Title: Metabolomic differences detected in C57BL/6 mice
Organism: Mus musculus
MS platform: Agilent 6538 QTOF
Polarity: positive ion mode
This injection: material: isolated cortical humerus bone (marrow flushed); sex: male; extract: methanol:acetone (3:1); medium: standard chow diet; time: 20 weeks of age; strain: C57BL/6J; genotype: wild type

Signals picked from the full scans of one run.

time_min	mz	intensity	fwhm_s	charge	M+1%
3.59	990.239	1.6e3	12	-	-
3.59	1116.191	1.5e3	7	-	-
3.59	1202.147	1.5e3	12	-	-
3.59	1172.144	1.5e3	11	-	-
3.59	996.272	1.4e3	12	-	-
3.59	946.350	1.3e3	11	-	-
3.59	1070.210	1.3e3	10	-	-
3.59	1062.174	1.2e3	5	-	-
3.61	302.741	8.5e3	15	-	-
3.61	170.850	4.7e3	16	-	-
3.61	438.624	4.6e3	12	-	-
3.61	436.623	3.4e3	12	-	-
3.61	888.305	3.2e3	12	-	-
3.61	432.679	3.1e3	16	-	-
3.61	480.605	3.0e3	16	-	-
3.61	478.610	2.9e3	16	-	-
3.61	862.304	2.9e3	11	-	-
3.61	874.327	2.8e3	11	-	-
3.61	636.505	2.6e3	10	-	-
3.61	596.521	2.6e3	12	-	-
3.61	562.574	2.6e3	18	-	-
3.61	860.304	2.5e3	12	-	-
3.61	504.617	2.5e3	22	-	-
3.61	536.568	2.4e3	14	-	-
3.61	898.336	2.4e3	14	-	-
3.61	772.396	2.2e3	11	-	-
3.61	554.544	2.2e3	12	-	-
3.61	806.428	2.2e3	14	-	-
3.61	880.269	2.2e3	8	-	-
3.61	694.466	2.1e3	10	-	-
3.61	308.731	2.1e3	20	-	-
3.61	710.440	2.0e3	10	-	-
3.61	736.444	1.9e3	15	-	-
3.61	498.580	1.9e3	8	-	-
3.61	920.255	1.9e3	11	-	-
3.61	1148.144	1.8e3	10	-	-
3.61	908.365	1.8e3	20	-	-
3.61	686.425	1.8e3	8	-	-
3.61	746.387	1.8e3	7	-	-
3.61	914.304	1.7e3	8	-	-
3.61	486.639	1.7e3	12	-	-
3.61	924.343	1.6e3	19	-	-
3.61	1206.087	1.5e3	8	-	-
3.61	950.349	1.4e3	16	-	-
3.61	1008.302	1.4e3	19	-	-
3.61	980.298	1.2e3	15	-	-
3.63	320.712	7.3e3	12	-	-
3.63	306.736	6.5e3	15	-	-
3.63	246.780	5.5e3	15	-	-
3.63	420.654	4.4e3	15	-	-
3.63	436.631	4.1e3	14	-	-
3.63	452.602	3.8e3	11	-	-
3.63	244.785	3.6e3	19	-	-
3.63	712.434	2.8e3	8	-	-
3.63	878.278	2.7e3	11	-	-
3.63	654.477	2.7e3	7	-	-
3.63	670.455	2.7e3	14	-	-
3.63	494.589	2.6e3	15	-	-
3.63	428.688	2.4e3	23	-	-
3.63	894.248	2.4e3	7	-	-
3.63	628.476	2.4e3	12	-	-
3.63	886.311	2.1e3	14	-	-
3.63	902.287	2.1e3	8	-	-
3.63	572.833	2.1e3	8	-	-
3.63	378.667	2.1e3	11	-	-
3.63	580.315	2.0e3	12	-	-
3.63	882.358	2.0e3	16	-	-
3.63	896.337	1.9e3	14	-	-
3.63	186.822	1.8e3	19	-	-
3.63	1121.671	1.8e3	11	-	-
3.63	298.791	1.8e3	30	-	-
3.63	510.556	1.8e3	11	-	-
3.63	884.357	1.7e3	14	-	-
3.63	1098.211	1.5e3	11	-	-
3.63	1232.101	1.4e3	10	-	-
3.63	1010.287	1.2e3	7	-	-
3.66	627.265	6.0e3	14	1	34
3.66	322.708	4.7e3	12	-	-
3.66	244.779	4.5e3	11	-	-
3.66	564.349	2.8e3	11	-	-
3.66	454.602	2.8e3	10	-	-
3.66	262.754	2.5e3	11	-	-
3.66	648.529	2.2e3	10	-	-
3.66	645.239	2.2e3	10	-	-
3.66	554.536	2.2e3	14	-	-
3.66	590.573	1.7e3	8	-	-
3.66	910.355	1.5e3	11	-	-
3.66	786.367	1.5e3	8	-	-
3.66	460.635	1.4e3	11	-	-
3.66	1128.200	1.2e3	11	-	-
3.68	318.716	4.7e3	12	-	-
3.68	1125.638	3.3e3	7	1	60
3.68	637.295	2.5e3	14	-	-
3.68	139.104	2.3e3	5	-	-
3.68	570.513	2.3e3	8	-	-
3.68	582.806	2.2e3	8	-	-
3.68	512.554	1.9e3	10	-	-
3.68	380.666	1.3e3	7	-	-
3.70	254.810	7.3e3	22	-	-
3.70	632.554	1.7e3	12	-	-
3.70	658.558	1.4e3	14	-	-
3.70	574.599	1.4e3	14	-	-
3.70	572.600	1.4e3	10	-	-
3.73	525.277	2.0e3	11	-	-
3.73	225.985	1.8e3	12	-	-
3.73	322.053	1.7e3	18	-	-
3.73	144.099	1.3e3	15	-	-
3.75	270.014	6.5e3	14	-	-
3.75	242.071	5.3e3	11	-	-
3.75	300.000	1.9e3	8	-	-
3.75	462.630	1.8e3	12	-	-
3.75	287.985	1.6e3	12	-	-
3.75	514.643	1.4e3	8	-	-
3.75	856.434	1.2e3	7	-	-
3.77	243.177	7.6e3	11	-	-
3.77	256.807	6.0e3	25	-	-
3.77	146.115	4.8e3	23	-	-
3.77	188.031	4.0e3	15	-	-
3.77	238.836	3.9e3	33	-	-
3.77	285.988	3.3e3	14	-	-
3.77	140.045	2.9e3	20	-	-
3.77	458.682	2.0e3	11	-	-
3.77	456.688	2.0e3	20	-	-
3.77	398.728	1.8e3	16	-	-
3.77	858.439	1.7e3	14	-	-
3.77	848.408	1.6e3	10	-	-
3.77	758.502	1.3e3	11	-	-
3.77	684.567	1.2e3	10	-	-
3.77	784.506	1.2e3	14	-	-
3.79	174.015	4.2e3	14	-	-
3.79	254.039	2.4e3	10	-	-
3.79	210.013	1.5e3	7	-	-
3.79	211.973	1.5e3	8	-	-
3.79	482.689	1.3e3	14	-	-
3.79	540.652	1.3e3	12	-	-
3.82	602.328	4.0e3	11	-	-
3.82	245.176	3.1e3	11	-	-
3.82	340.002	2.6e3	18	-	-
3.82	109.081	2.2e3	14	-	-
3.82	1165.690	2.2e3	12	1	68
3.82	603.831	1.6e3	5	-	-
3.82	228.155	1.6e3	11	-	-
3.82	566.656	1.5e3	11	-	-
3.82	616.580	1.5e3	8	-	-
3.82	614.586	1.3e3	11	-	-
3.84	604.318	6.3e3	8	2	64
3.84	1169.665	3.9e3	16	1	70
3.84	595.349	2.5e3	12	-	-
3.84	634.638	1.5e3	11	-	-
3.84	734.576	1.4e3	10	-	-
3.84	372.722	1.3e3	5	-	-
3.84	710.570	1.3e3	14	-	-
3.86	594.340	6.7e3	12	2	61
3.86	588.343	6.5e3	10	2	72
3.86	257.979	4.3e3	20	-	-
3.86	273.949	3.8e3	14	-	-
3.86	450.739	2.9e3	16	-	-
3.86	242.001	2.7e3	11	-	-
3.86	440.710	2.2e3	14	-	-
3.86	202.175	2.1e3	14	-	-
3.86	775.366	2.0e3	8	-	-
3.86	586.860	2.0e3	8	-	-
3.86	422.739	1.8e3	12	-	-
3.86	275.984	1.7e3	12	-	-
3.86	304.025	1.6e3	11	-	-
3.86	703.237	1.5e3	10	-	-
3.86	508.695	1.3e3	10	-	-
3.86	592.662	1.3e3	11	-	-
3.86	686.652	1.2e3	10	-	-
3.88	264.839	8.3e3	18	-	-
3.88	266.835	3.9e3	10	-	-
3.88	671.292	3.7e3	10	1	44
3.88	255.999	3.3e3	10	-	-
3.88	602.831	3.3e3	11	-	-
3.88	306.072	2.7e3	11	-	-
3.88	271.972	2.4e3	11	-	-
3.88	466.716	2.0e3	15	-	-
3.88	424.737	1.8e3	22	-	-
3.88	408.763	1.4e3	11	-	-
3.88	962.454	1.4e3	7	-	-
3.88	382.752	1.3e3	14	-	-
3.88	792.543	1.3e3	8	-	-
3.88	628.703	1.3e3	10	-	-
3.88	160.000	1.3e3	11	-	-
3.88	666.597	1.2e3	7	-	-
3.91	137.106	8.7e3	22	-	-
3.91	184.089	8.0e3	16	-	-
3.91	681.323	6.8e3	11	1	33
3.91	697.292	6.3e3	11	1	31
3.91	328.053	3.0e3	8	-	-
3.91	139.910	2.8e3	10	-	-
3.91	240.025	2.5e3	11	-	-
3.91	713.270	2.0e3	5	-	-
3.91	215.134	2.0e3	11	-	-
3.91	106.948	1.8e3	12	-	-
3.91	274.870	1.5e3	12	-	-
3.91	660.648	1.5e3	8	-	-
3.91	914.536	1.4e3	8	-	-
3.91	560.711	1.3e3	8	-	-
3.91	534.701	1.3e3	8	-	-
